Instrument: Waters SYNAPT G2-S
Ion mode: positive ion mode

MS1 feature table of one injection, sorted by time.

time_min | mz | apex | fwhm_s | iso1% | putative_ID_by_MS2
0.70 | 156.0773 | 2.6e3 | 16 | - |
0.76 | 365.1049 | 9.8e3 | 11 | - |
0.76 | 194.1179 | 7.6e3 | 16 | - | C11H16NO2+
0.76 | 118.0868 | 6.0e3 | 551 | - |
0.90 | 428.0356 | 3.5e4 | 13 | - |
0.90 | 348.0694 | 8.8e3 | 16 | - |
0.90 | 363.0891 | 7.8e3 | 15 | - |
0.90 | 136.0622 | 7.4e3 | 16 | - | C5H6N5+
0.90 | 462.2669 | 5.1e3 | 13 | - |
0.90 | 146.0641 | 2.6e3 | 15 | - |
0.97 | 129.1392 | 2.0e3 | 31 | - |
0.97 | 131.0640 | 1.8e3 | 20 | - |
1.09 | 285.8817 | 2.3e3 | 84 | - |
1.09 | 307.8622 | 2.2e3 | 251 | - |
1.30 | 209.9279 | 2.0e3 | 20 | - |
1.44 | 226.9518 | 2.0e3 | 162 | - |
1.55 | 202.1805 | 1.6e4 | 15 | - |
2.29 | 151.9227 | 1.9e3 | 427 | - |
3.08 | 194.1177 | 2.6e3 | 69 | 16 |
3.35 | 217.1049 | 1.7e4 | 16 | 9 |
3.35 | 228.1208 | 4.4e3 | 16 | - |
3.49 | 173.0790 | 2.2e3 | 31 | 12 |
3.82 | 157.0841 | 1.8e3 | 23 | - |
4.23 | 228.1206 | 1.1e4 | 12 | - |
4.28 | 217.1048 | 7.6e3 | 20 | 9 |
4.61 | 302.1959 | 8.6e3 | 13 | 19 |
4.61 | 261.1314 | 8.2e3 | 13 | - |
5.08 | 261.1308 | 2.3e3 | 33 | - |
5.27 | 225.1097 | 1.9e3 | 56 | - |
5.41 | 195.9123 | 2.5e3 | 484 | - |
5.49 | 316.2114 | 3.5e4 | 21 | - | C16H30NO5+
5.49 | 275.0484 | 1.6e4 | 25 | - |
5.49 | 305.1571 | 2.9e3 | 16 | - |
5.62 | 335.1670 | 2.7e3 | 48 | - |
5.62 | 268.9104 | 2.6e3 | 484 | - |
5.62 | 191.9402 | 2.6e3 | 380 | - |
5.82 | 190.9334 | 7.3e3 | 437 | - |
5.82 | 167.9175 | 2.6e3 | 424 | - |
5.95 | 379.1931 | 2.6e3 | 20 | 11 |
5.95 | 214.9176 | 1.9e3 | 488 | - |
6.20 | 316.2120 | 7.9e3 | 12 | - |
6.42 | 327.2011 | 2.2e3 | 16 | - |
6.56 | 215.1255 | 1.1e4 | 28 | 13 |
6.61 | 423.2188 | 2.7e3 | 23 | 11 |
6.94 | 371.2269 | 3.2e3 | 12 | - |
6.94 | 413.2655 | 2.1e3 | 428 | - |
7.08 | 467.2450 | 2.4e3 | 20 | - |
7.08 | 445.2632 | 1.9e3 | 25 | - |
7.55 | 511.2709 | 2.0e3 | 12 | - |
7.55 | 506.3156 | 2.0e3 | 12 | - |
7.60 | 301.0751 | 2.5e3 | 416 | 20 |
7.68 | 660.7666 | 2.3e3 | 16 | - |
7.82 | 208.9439 | 2.3e3 | 408 | - |
7.96 | 112.9564 | 4.3e3 | 395 | - |
8.15 | 239.0890 | 9.5e3 | 23 | 15 |
8.15 | 217.1057 | 2.9e3 | 31 | - |
8.15 | 173.0798 | 2.6e3 | 33 | - |
8.15 | 255.1198 | 1.8e3 | 28 | - |
8.62 | 271.1516 | 3.4e3 | 16 | - |
8.75 | 229.1410 | 6.4e3 | 28 | 12 |
8.95 | 273.1670 | 1.7e4 | 20 | 13 |
9.00 | 241.0679 | 2.0e3 | 15 | - |
9.14 | 137.9880 | 2.1e3 | 388 | - |
9.22 | 185.1151 | 6.6e3 | 16 | - |
9.22 | 113.9642 | 5.4e3 | 394 | - |
9.22 | 140.0687 | 4.5e3 | 439 | - |
9.22 | 179.0642 | 4.1e3 | 16 | - |
9.55 | 130.9669 | 3.3e3 | 388 | - |
9.75 | 770.5663 | 1.4e4 | 21 | - |
9.75 | 839.5589 | 8.8e3 | 29 | - |
9.83 | 808.7436 | 5.3e4 | 12 | - |
9.83 | 808.8941 | 5.1e4 | 16 | - |
9.83 | 799.5728 | 3.6e4 | 12 | - |
9.83 | 799.4308 | 3.2e4 | 12 | - |
9.83 | 763.2750 | 3.1e4 | 16 | - |
9.83 | 799.4765 | 2.9e4 | 16 | - |
9.83 | 799.5245 | 2.9e4 | 21 | - |
9.83 | 730.0907 | 2.7e4 | 12 | - |
9.83 | 770.2821 | 2.7e4 | 21 | - |
9.83 | 839.4027 | 2.6e4 | 21 | - |
9.83 | 839.4523 | 2.6e4 | 12 | - |
9.83 | 809.0458 | 2.5e4 | 17 | - |
9.83 | 770.5180 | 2.4e4 | 12 | - |
9.83 | 730.1348 | 2.4e4 | 12 | - |
9.83 | 839.3493 | 2.4e4 | 26 | - |
9.83 | 763.1362 | 2.4e4 | 21 | - |
9.83 | 730.0030 | 2.3e4 | 12 | - |
9.83 | 839.5001 | 2.3e4 | 24 | - |
9.83 | 763.3200 | 2.3e4 | 17 | - |
9.83 | 799.3841 | 2.3e4 | 16 | 77 |
9.83 | 770.2334 | 2.2e4 | 12 | - |
9.83 | 763.1813 | 2.2e4 | 26 | - |
9.83 | 699.7510 | 2.1e4 | 12 | - |
9.83 | 730.1748 | 2.1e4 | 12 | - |
9.83 | 729.9569 | 2.0e4 | 12 | - |
9.83 | 763.2279 | 1.9e4 | 25 | - |
9.83 | 699.6300 | 1.9e4 | 12 | - |
9.83 | 839.2541 | 1.9e4 | 24 | - |
9.83 | 809.0052 | 1.8e4 | 26 | - |
9.83 | 839.6519 | 1.8e4 | 12 | - |
